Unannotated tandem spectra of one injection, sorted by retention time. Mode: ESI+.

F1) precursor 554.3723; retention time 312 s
strong (>30%): 554.3707
weak (<5%): 551.6284 551.3605 448.3071 327.1979 244.1668 186.1210 177.1130 175.1282 157.1050

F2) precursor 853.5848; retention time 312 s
strong (>30%): 853.5853
weak (<5%): 851.5859 850.6299 850.5427 849.6342

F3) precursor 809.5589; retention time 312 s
strong (>30%): 809.5593
weak (<5%): 805.6080 337.1099

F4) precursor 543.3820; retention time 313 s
strong (>30%): 541.3672 505.3318 447.2926 389.2552 215.1444 186.1232 175.1320 157.0985 117.0877 81.0250

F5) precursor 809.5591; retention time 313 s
strong (>30%): 809.5578
weak (<5%): 806.6169 805.6046

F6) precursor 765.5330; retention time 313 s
strong (>30%): 765.5330
weak (<5%): 761.5773

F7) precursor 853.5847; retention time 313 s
strong (>30%): 853.5865
medium (5-30%): 493.3532
weak (<5%): 851.5497 850.5692 849.5483 765.5290 514.2465 495.3464 491.3242 427.3425

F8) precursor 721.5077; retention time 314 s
strong (>30%): 721.5067
weak (<5%): 250.0861

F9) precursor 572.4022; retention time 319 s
strong (>30%): 569.4012 505.3340 389.2487 215.1441 186.1213 157.0992 117.0868
medium (5-30%): 570.4036 447.2932 175.1308

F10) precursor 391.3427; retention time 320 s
strong (>30%): 391.3451 195.1203 133.0829 89.0544
medium (5-30%): 177.1122 151.0933 127.1439 107.0646 90.0585 85.0982

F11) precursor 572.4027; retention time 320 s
strong (>30%): 570.4051 569.4063 447.2952 389.2486 273.1848 215.1431 186.1222 175.1326 157.1034 117.0863

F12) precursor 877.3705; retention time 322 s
strong (>30%): 877.3690
medium (5-30%): 873.5951 873.5411 559.2899
weak (<5%): 875.5800 875.5377 874.5840 874.4873 873.4160 356.0743

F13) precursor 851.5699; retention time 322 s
strong (>30%): 851.5712
medium (5-30%): 850.0192 849.5837 849.5272 849.4955 848.6147 590.4981 355.0710 133.0833
weak (<5%): 849.0298

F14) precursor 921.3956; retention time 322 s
strong (>30%): 921.3949
medium (5-30%): 919.5877 918.6194 917.6129 489.3794 479.3315 477.3467 475.3161 471.3338 383.0876

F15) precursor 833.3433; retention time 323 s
strong (>30%): 833.3412
weak (<5%): 831.5504 831.4783 830.5111 830.3892 829.5681 829.5043 599.2453 356.0704 283.2736

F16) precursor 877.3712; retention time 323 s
strong (>30%): 877.3709
medium (5-30%): 875.5609 874.5858 873.5832 858.6865 559.2889 488.1731 477.3351 455.3383 337.1078

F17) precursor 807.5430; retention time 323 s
strong (>30%): 807.5447
medium (5-30%): 805.5489 805.0051 804.5109 803.5347 337.1010 285.0124 277.2154 89.0524
weak (<5%): 355.0703

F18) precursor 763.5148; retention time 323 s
strong (>30%): 763.5170
medium (5-30%): 761.5177 761.4766 760.9914 760.4912 355.0733 337.0958
weak (<5%): 450.2680 449.2826 365.1394

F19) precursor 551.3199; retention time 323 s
strong (>30%): 551.3190
medium (5-30%): 549.3840 549.3094
weak (<5%): 517.4058 509.3253 477.2406 473.3318 451.2700 449.2482 267.2132

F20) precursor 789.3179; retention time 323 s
strong (>30%): 789.3193
medium (5-30%): 787.5200 785.5616
weak (<5%): 787.5819 787.3712 786.5790 786.4736 786.0445 785.5239 356.0769

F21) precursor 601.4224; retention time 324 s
strong (>30%): 599.4072 563.3703 505.3318 447.2935 389.2519 215.1429 186.1216 175.1313 117.0866 81.0250

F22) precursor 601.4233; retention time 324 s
strong (>30%): 447.2901 244.1647 215.1440 186.1215 175.1329 157.0998 117.0885 81.0253
medium (5-30%): 599.4526 389.2526

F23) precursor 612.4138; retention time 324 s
strong (>30%): 612.4151
medium (5-30%): 609.4625
weak (<5%): 505.3313 283.2688 247.1674 244.1606 234.1581 215.1412 157.1003 81.0259

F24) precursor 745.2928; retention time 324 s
strong (>30%): 745.2921
medium (5-30%): 743.4824
weak (<5%): 743.5588 742.4975 742.4697 741.4970 741.4622 435.2195 337.1031 217.0984

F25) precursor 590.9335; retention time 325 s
strong (>30%): 233.1753 195.1491 175.1319 166.1276 137.1034 117.0872 108.0822
medium (5-30%): 589.4285 587.4018 115.0716

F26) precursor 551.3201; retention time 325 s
strong (>30%): 551.3206
medium (5-30%): 549.4269 549.3725 549.3062 548.9047 548.3698 493.0260 449.2629 375.2488 256.2087

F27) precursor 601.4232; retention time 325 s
strong (>30%): 505.3331 447.2969 389.2518 273.1852 244.1645 215.1445 186.1213 157.1015 117.0872
medium (5-30%): 302.2068

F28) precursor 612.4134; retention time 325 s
strong (>30%): 612.4128
weak (<5%): 610.4103 609.4198 601.4320 389.2528 302.2072 283.2527 244.1688 215.1459 186.1235

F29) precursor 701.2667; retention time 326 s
strong (>30%): 701.2673
medium (5-30%): 699.4828 697.4686
weak (<5%): 699.3141 697.5336 681.4891 489.7166 338.1043 283.2595 211.0995

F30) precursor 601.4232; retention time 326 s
strong (>30%): 505.3350 447.2936 389.2512 244.1647 233.1721 215.1448 186.1232 157.1008 117.0867
medium (5-30%): 175.1313

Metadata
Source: Homo sapiens
Instrument: maXis
Clinical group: healthy
Material: skin
Study: DrugMetabolism
Keywords: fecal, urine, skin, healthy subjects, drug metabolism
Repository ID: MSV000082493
